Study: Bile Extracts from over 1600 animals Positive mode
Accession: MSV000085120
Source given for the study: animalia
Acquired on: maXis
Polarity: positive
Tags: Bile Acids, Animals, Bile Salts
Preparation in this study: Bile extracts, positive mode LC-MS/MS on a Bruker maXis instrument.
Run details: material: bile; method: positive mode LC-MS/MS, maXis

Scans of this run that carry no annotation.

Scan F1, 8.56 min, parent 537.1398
mz	Relative intensity
184.888	6.1
200.952	16.9
226.952	4.4
256.248	4.4
264.273	5.9
282.280	8.5
413.273	4.5
460.346	6.5
469.063	4.4
537.142	100.0

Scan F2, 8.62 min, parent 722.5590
mz	Relative intensity
184.077	68.8
185.080	4.3
200.947	4.9
244.982	3.3
349.057	8.2
352.220	6.3
442.290	5.0
538.510	4.7
539.527	3.2
722.555	100.0

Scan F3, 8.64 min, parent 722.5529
mz	Relative intensity
174.958	8.5
184.075	100.0
185.072	9.3
200.956	7.4
226.951	5.6
301.132	5.9
310.927	7.0
441.302	7.1
442.303	5.2
722.555	97.5

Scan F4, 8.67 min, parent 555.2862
mz	Relative intensity
158.973	6.6
200.954	6.8
216.923	8.8
226.953	12.6
299.062	9.1
475.224	6.1
475.342	100.0
476.335	37.1
552.156	6.2
553.149	7.3

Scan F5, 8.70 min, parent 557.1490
mz	Relative intensity
158.971	5.6
200.958	6.6
216.927	14.3
226.961	6.5
457.333	5.8
475.232	8.5
475.337	100.0
476.282	6.2
476.338	27.4
557.149	8.7

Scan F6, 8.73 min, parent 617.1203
mz	Relative intensity
158.969	2.4
200.960	1.3
225.055	2.4
226.964	1.4
300.062	1.4
301.069	2.1
357.069	1.8
475.334	3.3
539.991	1.3
617.121	100.0

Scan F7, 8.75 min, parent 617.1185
mz	Relative intensity
224.062	1.4
225.049	2.3
226.957	2.1
227.043	2.4
299.066	1.2
300.064	1.2
301.051	1.9
356.072	1.2
357.069	2.9
617.117	100.0

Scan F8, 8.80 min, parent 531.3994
mz	Relative intensity
158.966	13.8
200.957	17.0
369.238	12.1
389.299	7.3
411.294	17.8
471.264	6.3
471.341	42.4
472.345	7.3
473.356	8.1
531.400	100.0

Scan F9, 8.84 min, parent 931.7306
mz	Relative intensity
469.362	16.0
470.366	5.5
485.359	100.0
486.360	29.9
487.363	5.5

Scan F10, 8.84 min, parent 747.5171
mz	Relative intensity
184.074	6.2
200.955	13.6
226.952	5.4
270.976	3.6
301.061	3.9
301.140	100.0
302.139	15.0
469.364	15.9
470.358	5.7
544.243	4.6

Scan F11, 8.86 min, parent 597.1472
mz	Relative intensity
158.963	4.0
200.955	10.0
216.929	1.9
226.953	2.7
283.252	2.4
299.058	1.8
311.297	3.8
340.350	4.1
543.100	2.1
597.145	100.0

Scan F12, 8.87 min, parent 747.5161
mz	Relative intensity
184.072	5.9
200.951	30.2
226.959	5.1
264.267	7.6
270.971	6.3
301.141	100.0
302.143	15.6
336.929	6.8
469.367	19.5
544.278	5.3

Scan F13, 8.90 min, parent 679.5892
mz	Relative intensity
112.092	38.9
200.956	100.0
226.953	11.0
270.966	10.7
296.206	7.5
320.845	10.0
411.325	7.9
544.285	7.0
677.530	9.8
679.580	36.5

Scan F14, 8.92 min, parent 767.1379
mz	Relative intensity
158.963	4.6
200.956	7.7
216.918	4.5
226.952	40.5
301.117	8.2
429.301	5.4
485.348	7.2
561.278	5.0
765.179	4.7
767.135	100.0

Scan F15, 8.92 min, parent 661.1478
mz	Relative intensity
142.945	5.9
164.919	6.0
218.913	5.5
320.854	5.8
593.194	5.6
658.554	8.1
659.176	4.2
659.514	8.1
659.561	10.0
661.147	100.0

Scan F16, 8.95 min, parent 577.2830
mz	Relative intensity
142.950	25.7
205.143	8.5
244.989	7.5
282.272	8.5
301.101	26.8
301.141	100.0
302.149	13.8
346.998	7.6
574.497	8.2

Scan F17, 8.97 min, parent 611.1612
mz	Relative intensity
135.010	0.9
158.966	2.1
164.920	1.0
200.956	14.6
216.917	2.0
239.176	0.9
336.929	1.5
544.253	1.2
545.265	1.8
611.160	100.0

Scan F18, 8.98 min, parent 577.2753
mz	Relative intensity
135.008	7.8
142.941	11.7
183.962	3.2
218.935	3.7
238.975	3.0
301.112	11.9
301.145	40.4
302.144	9.0
575.431	4.5
577.277	100.0

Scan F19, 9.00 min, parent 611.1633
mz	Relative intensity
135.009	8.7
200.956	67.6
226.951	6.0
227.035	4.4
270.966	3.7
336.922	7.2
543.097	5.0
544.104	4.9
544.276	5.9
611.169	100.0

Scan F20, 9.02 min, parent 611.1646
mz	Relative intensity
135.009	7.2
158.967	8.9
184.899	5.1
200.955	69.3
216.935	5.1
226.946	7.4
270.972	5.5
543.092	6.8
544.247	9.1
611.163	100.0

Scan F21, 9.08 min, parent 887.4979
mz	Relative intensity
142.951	3.0
174.957	2.9
216.921	3.6
226.954	6.8
270.979	3.1
336.929	4.1
368.882	3.4
818.601	9.5
819.608	3.3
887.504	100.0

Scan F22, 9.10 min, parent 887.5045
mz	Relative intensity
142.944	2.3
174.952	2.3
200.953	2.4
218.917	2.0
226.954	5.2
270.978	1.7
410.850	1.7
561.292	1.7
818.603	2.2
887.506	100.0

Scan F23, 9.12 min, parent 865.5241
mz	Relative intensity
200.950	5.9
226.949	13.9
745.588	6.3
749.542	8.0
767.490	5.3
767.546	9.3
768.578	6.1
785.565	100.0
786.569	45.1
787.560	14.2

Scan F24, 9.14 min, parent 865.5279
mz	Relative intensity
226.952	8.5
745.588	6.0
750.532	5.1
767.558	9.4
768.542	13.2
785.569	100.0
786.441	8.8
786.582	46.5
787.579	13.1
788.563	6.3

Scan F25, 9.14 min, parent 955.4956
mz	Relative intensity
226.949	15.3
270.984	6.6
818.588	6.8
885.514	6.1
887.378	12.7
887.517	100.0
888.347	6.7
888.509	54.6
889.514	31.6
890.513	9.4

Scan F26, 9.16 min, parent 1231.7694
mz	Relative intensity
1118.639	31.4
1119.641	18.9
1156.651	20.1
1157.698	100.0
1158.694	66.7
1159.708	38.5
1175.704	21.5
1176.689	25.9
1198.772	20.9
1231.769	97.4

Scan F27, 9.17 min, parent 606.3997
mz	Relative intensity
534.314	19.0
549.338	31.9
550.329	12.4
563.267	12.5
576.344	32.3
581.321	20.3
591.277	14.1
591.373	61.3
592.377	22.7
606.399	100.0

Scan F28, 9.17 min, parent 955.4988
mz	Relative intensity
226.942	6.4
887.087	6.9
887.384	6.4
887.516	100.0
888.375	6.8
888.500	43.6
889.481	9.6
889.534	10.0
952.615	8.5
953.647	7.1

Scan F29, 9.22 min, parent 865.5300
mz	Relative intensity
158.965	18.2
184.063	13.9
184.083	16.6
226.949	15.5
785.567	70.5
786.566	44.1
787.560	9.2
851.624	8.4
863.509	100.0
863.639	12.9

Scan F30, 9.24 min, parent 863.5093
mz	Relative intensity
184.072	7.4
542.495	7.5
666.486	7.8
785.570	24.9
786.547	10.6
859.616	8.5
860.621	8.0
861.619	7.9
861.649	9.0
863.510	100.0

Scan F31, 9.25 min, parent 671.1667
mz	Relative intensity
158.968	3.1
226.952	3.5
282.043	3.2
283.255	3.3
299.058	4.1
361.160	3.3
470.387	3.6
545.379	4.8
629.376	5.0
671.167	100.0

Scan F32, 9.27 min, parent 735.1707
mz	Relative intensity
147.123	2.1
158.972	2.6
226.956	9.2
334.213	3.2
694.106	2.2
702.559	3.7
732.621	3.6
733.545	2.9
733.626	4.0
735.165	100.0

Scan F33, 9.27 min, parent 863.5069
mz	Relative intensity
158.967	8.2
785.521	8.9
785.560	8.9
786.585	8.4
792.612	7.4
859.211	7.0
860.181	11.5
860.622	7.0
861.215	9.0
863.510	100.0

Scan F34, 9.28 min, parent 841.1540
mz	Relative intensity
226.951	12.5
294.939	2.5
430.911	2.9
761.570	12.7
762.579	7.8
763.567	2.6
837.813	2.3
839.521	2.4
839.598	3.0
841.156	100.0

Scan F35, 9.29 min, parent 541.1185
mz	Relative intensity
301.055	0.6
541.118	100.0

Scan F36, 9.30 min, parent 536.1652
mz	Relative intensity
167.059	50.8
225.041	10.2
239.097	20.2
281.052	12.9
299.060	100.0
300.062	25.7
301.059	17.8
344.972	23.6
359.025	13.7
415.037	10.1

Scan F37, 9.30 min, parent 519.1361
mz	Relative intensity
149.046	12.0
167.058	54.0
225.042	15.8
239.097	15.2
281.054	13.6
283.029	11.2
299.062	100.0
300.060	26.2
301.060	18.1
344.977	30.0

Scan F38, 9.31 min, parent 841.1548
mz	Relative intensity
226.952	34.0
362.931	9.5
662.619	6.5
729.484	9.7
743.562	7.1
761.565	42.3
762.578	11.5
837.515	6.5
839.569	14.2
841.157	100.0

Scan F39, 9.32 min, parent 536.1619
mz	Relative intensity
167.059	59.1
225.044	17.7
239.096	20.3
281.054	12.5
299.062	100.0
300.063	28.7
301.060	21.4
344.976	15.1
359.026	12.8
415.035	10.4

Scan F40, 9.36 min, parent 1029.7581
mz	Relative intensity
226.955	27.9
351.097	20.5
352.898	6.7
430.908	12.7
890.506	8.7
969.737	7.1
970.721	8.8
1026.798	6.2
1027.806	8.3
1029.765	100.0

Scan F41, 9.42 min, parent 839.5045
mz	Relative intensity
158.959	8.0
174.956	3.6
200.940	3.9
226.954	31.9
294.929	6.0
301.213	4.2
362.903	12.4
430.910	6.8
837.480	3.6
839.509	100.0

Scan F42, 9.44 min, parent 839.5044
mz	Relative intensity
158.969	8.0
226.916	8.0
226.952	25.8
294.938	6.6
362.925	16.0
430.905	6.4
437.198	4.4
578.276	4.9
761.571	5.3
839.510	100.0

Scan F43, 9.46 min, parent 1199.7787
mz	Relative intensity
226.958	1.9
653.312	1.5
725.542	1.9
728.821	1.5
785.394	2.0
842.416	1.5
1197.430	1.6
1197.717	6.3
1197.780	9.6
1199.780	100.0

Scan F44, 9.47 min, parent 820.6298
mz	Relative intensity
207.009	4.6
223.067	4.6
270.978	5.0
591.364	5.1
701.505	5.8
737.535	6.8
737.577	15.4
738.588	12.0
818.622	11.6
820.630	100.0

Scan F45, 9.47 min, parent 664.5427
mz	Relative intensity
158.964	7.3
226.952	8.4
250.183	6.8
278.188	100.0
279.181	9.9
279.196	11.4
296.199	82.0
297.186	12.3
311.277	9.5
664.547	5.5

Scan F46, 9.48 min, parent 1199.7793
mz	Relative intensity
216.925	1.6
226.957	2.2
336.932	1.8
619.291	1.6
722.764	1.8
725.534	1.9
794.234	1.6
1197.657	2.8
1197.752	4.9
1199.781	100.0

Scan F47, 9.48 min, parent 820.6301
mz	Relative intensity
158.969	8.8
184.079	8.3
216.928	10.2
264.273	10.0
337.213	7.9
701.497	9.0
737.568	20.2
738.552	17.3
818.638	9.6
820.627	100.0

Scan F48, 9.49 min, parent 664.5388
mz	Relative intensity
135.119	6.7
200.948	6.4
226.952	28.2
278.145	13.9
278.185	100.0
279.140	6.0
279.190	17.3
296.196	83.2
297.199	26.7
311.292	15.3

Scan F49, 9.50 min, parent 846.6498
mz	Relative intensity
200.950	7.6
226.954	9.8
253.088	5.4
301.119	6.2
341.021	5.3
569.368	14.7
577.271	21.5
578.262	4.7
844.636	4.5
846.641	100.0

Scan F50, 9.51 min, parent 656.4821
mz	Relative intensity
158.971	6.1
200.954	11.5
216.924	10.4
226.955	10.5
323.297	5.5
587.461	16.6
588.467	6.0
653.217	6.4
654.216	8.5
656.482	100.0

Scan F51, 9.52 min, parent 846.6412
mz	Relative intensity
200.954	6.8
216.926	4.6
226.951	5.6
336.932	5.0
569.385	4.2
577.269	16.7
645.229	4.2
713.260	3.9
843.604	6.9
846.647	100.0

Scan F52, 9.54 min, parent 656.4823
mz	Relative intensity
158.966	3.3
216.921	8.1
226.948	13.5
258.921	4.7
380.953	3.8
515.354	5.8
587.455	7.4
588.459	8.5
654.203	4.6
656.484	100.0

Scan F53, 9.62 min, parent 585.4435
mz	Relative intensity
135.002	5.7
158.965	5.6
176.060	4.3
176.083	5.3
192.922	4.3
226.957	6.7
529.371	7.1
530.388	5.5
583.486	5.3
585.446	100.0

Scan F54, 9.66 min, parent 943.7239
mz	Relative intensity
158.967	11.8
226.950	16.2
270.965	6.9
806.612	8.4
808.622	17.5
809.616	6.7
831.599	10.2
833.596	7.2
872.652	6.9
943.720	100.0

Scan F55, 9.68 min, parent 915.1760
mz	Relative intensity
158.959	11.5
200.956	9.7
226.955	17.4
352.896	7.8
577.281	12.3
645.270	7.2
813.636	10.1
846.641	11.5
847.652	8.8
915.178	100.0

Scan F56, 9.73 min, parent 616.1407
mz	Relative intensity
239.095	5.3
240.098	5.0
241.093	3.5
287.011	3.8
301.060	5.0
356.068	4.6
357.065	7.0
358.065	6.0
359.063	3.7
616.138	100.0

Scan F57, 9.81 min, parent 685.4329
mz	Relative intensity
685.433	100.0

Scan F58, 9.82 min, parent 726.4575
mz	Relative intensity
685.433	100.0
686.436	44.9
687.440	11.1

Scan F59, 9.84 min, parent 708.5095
mz	Relative intensity
495.265	100.0
496.272	34.5
551.330	99.9
552.331	43.8
607.388	84.3
608.393	38.9
639.488	15.3
641.508	17.7
663.443	30.6
664.453	14.1

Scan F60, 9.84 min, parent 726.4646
mz	Relative intensity
685.433	100.0
686.437	45.5
687.440	11.5
